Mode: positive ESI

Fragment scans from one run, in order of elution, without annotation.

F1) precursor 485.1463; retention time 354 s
# mass/charge  relative abundance
55.9203  2
74.9842  2
104.1069  12
140.0685  5
142.0856  4
174.9513  3
184.0726  9
185.0767  4
287.1581  3
485.1465  100

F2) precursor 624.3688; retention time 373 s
# mass/charge  relative abundance
86.0963  3
104.1071  8
267.1491  5
358.2278  100
359.2315  14
624.3693  25

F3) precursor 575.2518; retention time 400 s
# mass/charge  relative abundance
119.0495  5
128.9862  6
176.1075  20
267.1481  33
294.1215  6
367.1947  59
372.2437  71
381.2080  52
382.2111  7
393.2119  10
401.2223  41
409.2059  100

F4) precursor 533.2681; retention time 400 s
# mass/charge  relative abundance
62.9822  1
86.0967  2
90.9765  2
104.1069  13
104.9922  100
116.9922  8
135.0025  12
166.8185  1
176.9925  2
195.0027  5
325.2116  7
339.2264  8
367.2216  23
368.2247  2
397.2314  1
465.2819  20
473.2641  4
474.2696  2

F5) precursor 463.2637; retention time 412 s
# mass/charge  relative abundance
60.0813  3
86.0965  21
95.0852  4
104.9923  81
116.9922  7
124.9991  4
147.8288  3
184.0733  100
185.0754  5
343.2263  4

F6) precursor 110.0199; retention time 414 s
# mass/charge  relative abundance
56.9653  2
68.0498  1
69.0450  2
72.9373  3
77.9988  4
82.0652  2
83.0605  2
86.0064  3
87.0041  100
88.0042  10
88.0230  2
90.9476  2
93.0447  1
96.0093  14
97.0095  8

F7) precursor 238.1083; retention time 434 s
# mass/charge  relative abundance
89.0597  8
90.9766  69
107.9669  9
149.0603  5
210.9207  5
214.0080  5
238.1089  100

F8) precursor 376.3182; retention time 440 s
# mass/charge  relative abundance
65.9552  4
89.0596  5
90.9767  54
136.0334  4
276.8900  5
295.6974  5
376.3184  100

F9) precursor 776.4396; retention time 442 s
# mass/charge  relative abundance
119.9015  3
148.1119  14
184.0727  27
246.9747  3
256.8528  4
294.1960  21
312.2062  79
313.2083  6
374.1616  20
392.1734  100
393.1767  5
650.0915  3
684.0565  3
739.3475  3

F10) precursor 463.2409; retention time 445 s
# mass/charge  relative abundance
62.9820  3
90.9764  3
124.9374  3
129.9873  5
168.7883  3
295.1956  3
343.1945  100
344.1969  11
361.2025  10
381.2338  3
417.2312  5

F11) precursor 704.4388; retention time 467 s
# mass/charge  relative abundance
70.0123  3
72.9242  3
86.0965  8
124.9993  3
147.0914  3
148.1125  5
184.0733  100
185.0770  8
294.1958  15
312.2059  66
313.2084  5
314.0001  3
329.0100  4
373.2125  22
374.1625  14
374.2154  16
392.1732  67
393.1786  5
458.1078  4
704.4349  8

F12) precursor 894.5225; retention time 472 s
# mass/charge  relative abundance
67.0547  3
68.0652  3
73.0313  3
81.0698  3
83.0323  3
86.0964  37
91.0542  3
93.0700  3
142.9250  3
146.9816  36
155.1447  3
184.0733  100
185.0763  4
305.1854  3
307.2335  3
328.0587  3
341.8377  3
643.4708  5
721.9786  3
757.8920  4
